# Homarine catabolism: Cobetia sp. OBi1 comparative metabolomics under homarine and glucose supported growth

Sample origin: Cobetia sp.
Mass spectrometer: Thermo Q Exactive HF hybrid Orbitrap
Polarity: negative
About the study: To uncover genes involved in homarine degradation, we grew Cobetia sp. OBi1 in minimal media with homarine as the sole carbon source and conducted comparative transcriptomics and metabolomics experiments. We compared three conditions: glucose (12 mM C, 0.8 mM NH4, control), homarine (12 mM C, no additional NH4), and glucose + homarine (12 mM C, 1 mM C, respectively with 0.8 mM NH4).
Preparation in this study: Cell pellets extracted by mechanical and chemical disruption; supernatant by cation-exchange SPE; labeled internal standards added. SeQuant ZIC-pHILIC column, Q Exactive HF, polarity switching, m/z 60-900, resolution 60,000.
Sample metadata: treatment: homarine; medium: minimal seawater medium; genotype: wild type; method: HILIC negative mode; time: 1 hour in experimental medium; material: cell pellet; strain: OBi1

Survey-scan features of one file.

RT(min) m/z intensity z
1.96 86.024 3.5e5 -
1.98 61.987 2.5e6 -
1.98 112.998 5.1e5 -
2.01 115.075 5.5e6 1
2.03 83.024 5.6e5 -
2.06 138.019 4.1e5 1
2.10 131.070 3.1e5 -
2.12 83.024 8.6e5 -
2.12 107.035 6.2e5 -
2.12 96.976 5.9e5 -
2.12 91.029 4.0e5 -
2.17 135.044 5.2e5 -
2.22 109.040 5.8e5 -
2.22 169.008 4.2e5 -
2.25 237.124 5.9e5 1
2.27 101.060 3.8e6 1
2.27 91.021 2.1e6 -
2.29 209.045 2.3e6 1
2.29 121.028 1.8e6 1
2.29 178.026 4.9e5 -
2.36 87.044 3.4e5 -
2.37 172.957 1.9e6 -
2.37 166.054 1.4e6 -
2.37 116.927 6.9e5 -
2.37 337.906 4.3e5 -
2.39 154.946 5.7e5 -
2.44 114.935 7.4e5 1
2.46 61.987 2.7e6 -
2.55 124.990 1.0e6 1
2.55 96.959 7.8e5 -
2.60 106.040 4.5e6 -
2.60 109.040 6.6e5 -
2.60 65.013 4.7e5 -
2.60 132.056 4.3e5 -
2.60 120.056 3.1e5 -
2.61 61.987 2.7e6 -
2.61 125.035 3.7e5 -
2.75 125.035 5.8e5 -
2.77 96.959 5.7e5 -
2.78 96.976 6.5e5 -
2.80 95.979 1.0e6 -
2.80 93.033 3.0e5 -
2.85 61.987 2.9e6 -
2.85 61.001 3.2e5 -
2.92 106.040 6.0e6 1
2.92 83.024 1.3e6 -
2.92 91.029 7.4e5 1
2.92 65.013 6.8e5 -
2.92 82.040 6.0e5 -
2.92 92.024 5.4e5 -
2.92 132.056 4.7e5 -
2.92 145.051 3.6e5 -
2.92 68.013 3.3e5 -
2.94 109.040 8.5e5 1
2.94 107.035 8.1e5 -
3.01 76.969 1.1e6 -
3.02 129.060 6.9e6 1
3.06 91.029 6.9e5 -
3.06 65.013 6.5e5 -
3.06 136.051 3.0e5 -
3.06 121.051 3.0e5 -
3.18 96.959 4.8e5 -
3.21 116.927 5.9e5 -
3.30 96.976 6.9e5 -
3.31 75.008 5.1e5 -
3.45 107.035 8.7e5 -
3.45 92.024 3.8e5 -
3.50 106.040 5.9e6 1
3.50 132.056 5.4e5 -
3.50 145.051 3.5e5 -
3.50 120.056 3.2e5 -
3.53 61.987 2.4e6 -
3.55 186.006 4.9e5 -
3.62 158.045 1.8e6 -
3.63 61.001 3.0e5 -
3.69 87.008 4.2e5 -
3.70 61.987 2.3e6 -
3.70 96.976 6.6e5 -
3.74 106.040 5.1e6 1
3.74 107.035 8.0e5 -
3.74 132.056 4.6e5 -
3.74 145.051 3.5e5 -
3.75 109.040 6.0e5 -
3.75 91.029 4.6e5 -
3.75 92.024 3.6e5 -
3.82 96.959 4.7e5 -
3.91 61.987 2.4e6 -
4.03 106.040 8.2e6 1
4.03 83.024 1.4e6 1
4.03 107.035 1.1e6 1
4.03 65.013 1.1e6 -
4.03 109.040 1.1e6 1
4.03 91.029 9.2e5 1
4.03 82.040 7.9e5 -
4.03 92.024 7.4e5 -
4.03 132.056 6.4e5 -
4.03 145.051 5.2e5 1
4.03 76.987 4.8e5 -
4.03 120.056 3.8e5 -
4.03 136.051 3.6e5 -
4.03 121.051 3.4e5 -
4.03 68.013 3.4e5 -
4.03 133.051 3.3e5 -
4.03 82.029 3.2e5 -
4.03 105.045 3.1e5 -
4.03 110.035 3.0e5 -
4.15 96.976 5.8e5 -
4.18 300.870 5.4e5 -
4.20 106.040 4.8e6 1
4.20 107.035 6.6e5 -
4.20 65.013 5.2e5 -
4.20 82.040 5.0e5 -
4.20 91.029 5.0e5 -
4.20 132.056 3.6e5 -
4.20 92.024 3.3e5 -
4.25 61.987 3.3e6 -
4.30 84.008 3.9e5 -
4.32 61.001 8.0e5 -
4.32 126.979 3.2e5 -
4.35 188.905 1.1e7 -
4.35 61.995 1.1e7 -
4.35 62.996 8.4e6 1
4.35 276.799 7.1e5 -
4.35 127.275 3.9e5 -
4.35 126.534 3.9e5 -
4.37 126.904 4.7e8 -
4.37 327.907 1.5e6 1
4.37 254.817 8.8e5 -
4.37 271.844 4.8e5 -
4.37 210.059 4.3e5 -
4.37 214.080 3.4e5 -
4.37 648.256 3.3e5 -
4.40 248.973 9.8e6 -
4.40 380.714 2.2e6 -
4.40 312.871 1.1e6 -
4.40 126.877 8.6e5 -
4.40 318.737 8.4e5 -
4.40 324.870 6.9e5 -
4.40 75.008 6.0e5 -
4.40 215.837 4.6e5 -
4.42 485.841 3.1e5 -
4.43 96.976 6.9e5 -
4.45 61.987 1.0e7 -
4.45 299.875 2.9e6 -
4.45 316.739 1.8e6 -
4.45 226.830 8.0e5 -
4.45 337.740 3.6e5 -
4.47 126.878 5.0e5 -
4.47 112.998 4.6e5 -
4.48 93.033 4.3e5 -
4.50 270.812 4.0e6 -
4.53 96.959 5.5e5 -
4.53 132.056 3.0e5 -
4.55 498.836 2.0e6 1
4.56 271.075 4.0e5 1
4.61 139.031 4.5e6 -
4.61 179.087 3.2e6 1
4.61 180.094 4.7e5 -
4.63 134.046 9.3e6 1
4.63 266.090 8.0e5 1
4.66 103.039 7.8e5 -
4.66 114.935 4.0e5 -
4.66 398.987 3.8e5 -
4.68 443.644 4.1e5 -
4.71 106.040 8.6e6 1
4.71 107.035 1.3e6 -
4.71 109.040 1.2e6 -
4.71 65.013 9.9e5 -
4.71 91.029 8.3e5 -
4.71 82.040 7.3e5 -
4.71 92.024 7.0e5 -
4.71 132.056 5.4e5 -
4.71 145.051 5.0e5 -
4.71 68.013 4.1e5 -
4.71 120.056 4.0e5 -
4.71 61.001 4.0e5 -
4.71 136.050 3.5e5 -
4.71 111.055 3.4e5 -
4.71 133.051 3.4e5 -
4.71 82.029 3.3e5 -
4.71 105.045 3.3e5 -
4.71 123.055 3.2e5 -
4.71 99.019 3.1e5 -
4.71 130.040 3.1e5 -
4.71 163.062 3.0e5 -
4.73 394.002 6.7e5 -
4.96 89.023 3.0e5 -
5.01 122.024 3.6e6 -
5.01 154.946 3.7e5 -
5.06 172.957 1.2e6 -
5.07 103.039 8.2e5 -
5.12 132.056 5.7e5 1
5.12 91.029 5.2e5 1
5.12 120.056 3.5e5 -
5.12 145.051 3.3e5 -
5.12 130.040 3.2e5 -
5.15 61.987 2.1e6 -
5.15 96.976 6.9e5 -
5.21 83.024 8.0e5 -
5.27 160.061 1.3e6 1
5.32 89.023 3.4e5 -
5.33 107.035 8.9e5 -
5.33 114.935 5.6e5 -
5.39 76.987 3.2e5 -
5.41 106.040 6.8e6 1
5.41 83.024 1.3e6 -
5.41 65.013 7.8e5 -
5.41 82.040 7.1e5 -
5.41 91.029 7.0e5 -
5.41 92.024 5.7e5 -
5.41 145.051 4.3e5 -
5.41 81.045 3.0e5 -
5.41 68.013 3.0e5 -
5.45 61.987 1.7e6 -
5.47 114.935 5.9e5 -
5.48 132.056 3.1e5 -
5.50 61.987 1.6e6 -
5.59 116.933 3.0e5 -
5.60 229.098 1.2e6 1
5.62 61.987 1.7e6 -
5.66 136.039 2.2e7 1
5.66 110.060 6.8e5 1
5.66 198.040 6.2e5 1
5.66 139.058 3.8e5 -
5.66 91.039 3.7e5 -
5.68 92.049 1.2e6 -
5.68 177.066 4.3e5 -
5.77 82.040 5.5e5 -
5.77 65.013 4.9e5 -
5.89 243.062 1.6e6 1
5.92 61.987 2.1e6 -
5.92 65.013 6.2e5 -
5.94 106.040 7.5e6 1
5.94 111.019 1.5e6 -
5.94 107.035 9.6e5 -
5.94 109.040 8.6e5 1
5.94 91.029 8.2e5 1
5.94 132.056 6.6e5 1
5.94 145.051 4.8e5 -
5.94 120.056 4.6e5 -
5.94 92.024 4.6e5 -
5.94 130.040 3.2e5 -
5.94 105.045 3.1e5 -
5.97 61.001 3.2e5 -
6.00 96.959 4.3e5 -
6.01 114.935 5.6e5 1
6.06 96.976 6.4e5 -
6.09 61.987 1.8e6 -
6.15 82.040 4.6e5 -
6.15 92.024 3.9e5 -
6.15 145.051 3.2e5 -
6.17 106.040 5.6e6 1
6.17 107.035 8.8e5 -
6.17 132.056 5.0e5 -
6.17 65.013 5.0e5 -
6.17 96.959 4.2e5 -
6.18 96.976 6.7e5 -
6.28 61.987 1.8e6 -
6.36 106.040 5.6e6 1
6.36 83.024 7.8e5 -
6.36 107.035 7.7e5 -
6.36 109.040 6.9e5 -
6.36 91.029 5.5e5 1
6.36 82.040 4.3e5 -
6.36 132.056 4.3e5 1
6.36 92.024 3.5e5 -
6.36 145.051 3.4e5 -
6.36 120.056 3.2e5 -
6.48 83.024 6.5e5 1
6.52 61.987 1.6e6 -
6.61 337.906 4.0e5 -
6.64 106.040 4.9e6 1
6.64 107.035 6.8e5 -
6.64 132.056 5.1e5 -
6.64 120.056 3.0e5 -
6.64 145.051 2.9e5 -
6.68 61.987 1.6e6 -
6.68 96.959 1.0e6 -
6.82 128.034 3.7e5 -
6.86 61.987 2.0e6 -
6.89 126.997 1.3e6 -
6.89 96.976 7.1e5 -
6.92 83.024 8.6e5 1
6.92 65.013 3.3e5 -
6.94 61.987 1.9e6 -
7.00 61.987 2.1e6 -
7.00 76.969 1.1e6 -
7.02 173.957 3.1e5 -
7.04 151.062 3.3e5 -
7.15 172.957 2.9e6 -
7.15 154.946 8.0e5 -
7.20 116.927 5.1e5 -
7.25 232.924 3.4e5 -
7.28 96.959 4.4e5 -
7.35 65.013 3.4e5 -
7.36 94.979 2.1e7 -
7.36 96.976 7.5e5 -
7.47 61.987 1.5e6 -
7.49 116.927 3.1e5 -
7.54 106.040 2.4e6 1
7.54 107.035 5.2e5 -
7.54 132.056 3.2e5 -
7.54 91.029 3.0e5 -
7.57 301.683 6.6e5 -
7.58 305.679 4.0e5 -
7.62 61.001 3.2e5 -
7.63 180.841 3.8e5 -
7.65 61.987 1.5e6 -
7.65 178.843 4.1e5 -
7.70 358.874 3.0e5 -
7.72 65.013 3.1e5 -
7.73 169.849 3.8e5 -
7.75 78.918 2.1e7 -
7.75 140.918 3.5e6 -
7.77 96.976 7.4e5 -
7.80 80.916 2.6e7 -
7.80 142.916 3.5e6 -
7.80 95.979 1.2e6 -
7.84 356.876 3.3e5 -
7.84 167.851 3.0e5 -
7.96 61.001 4.0e5 -
7.98 96.976 7.2e5 -
7.99 61.987 2.0e6 -
7.99 303.681 7.6e5 -
7.99 135.944 3.6e5 -
8.01 252.884 2.0e6 -
8.01 182.824 4.3e5 -
8.01 93.033 3.4e5 -
8.05 83.024 1.0e6 -
8.05 91.029 4.6e5 -
8.05 145.051 3.4e5 -
8.05 92.024 3.3e5 -
8.19 61.987 2.0e6 -
8.19 332.859 4.5e5 1
8.19 116.927 3.2e5 -
8.21 242.078 6.7e5 -
8.22 96.976 7.1e5 -
8.26 330.862 4.1e5 -
8.28 254.882 2.0e6 -
8.29 61.987 1.9e6 -
8.31 106.040 3.0e6 -
8.31 96.976 7.1e5 -
8.31 107.035 6.9e5 -
8.31 132.056 3.5e5 -
8.33 123.901 3.1e5 -
8.38 96.959 5.2e5 -
8.44 153.039 1.2e6 1
8.48 258.982 3.7e5 1
8.48 92.927 3.5e5 -
8.55 260.980 3.7e5 -
8.56 61.987 1.9e6 -
8.58 169.833 5.0e5 -
8.58 167.836 3.7e5 -
8.66 134.894 1.1e6 -
8.70 94.924 5.3e5 -
8.70 136.891 3.6e5 -
8.72 65.013 3.1e5 -
8.72 145.051 3.0e5 -
8.73 208.934 3.3e6 -
8.73 210.931 1.4e6 -
8.73 209.934 3.4e5 -
8.82 312.908 3.4e5 -
8.90 94.924 6.7e5 -
8.90 65.013 3.1e5 -
8.95 330.919 5.5e5 -
9.03 97.972 3.5e5 -
9.05 94.924 7.7e5 -
9.08 107.035 4.4e5 -
9.11 80.964 6.0e5 -
9.13 232.924 3.2e5 -
9.16 282.084 7.9e5 1
9.16 323.046 7.1e5 1
9.18 318.061 9.0e5 -
9.18 287.070 6.1e5 1
9.22 286.912 5.4e5 -
9.30 94.924 8.4e5 -
9.30 217.030 8.1e5 1
9.32 128.034 5.4e5 -
9.35 115.087 3.6e5 -
9.35 142.972 3.5e5 -
9.36 159.077 3.6e7 1
9.36 215.032 2.2e6 1
9.38 195.054 2.9e6 1
9.38 92.927 1.3e6 -
9.38 246.057 4.3e5 1
9.39 83.024 6.6e5 -
9.42 87.971 4.3e5 -
9.44 177.043 3.0e6 1
9.46 141.066 1.6e7 1
9.46 213.020 3.4e5 1
9.63 83.024 5.5e5 1
9.66 61.987 8.1e6 -
9.66 70.945 5.8e6 -
9.66 72.942 5.0e6 -
9.66 140.975 1.1e6 -
9.66 74.939 1.0e6 -
9.66 142.972 9.8e5 -
9.66 87.971 8.8e5 -
9.66 195.976 7.6e5 -
9.66 89.968 6.2e5 -
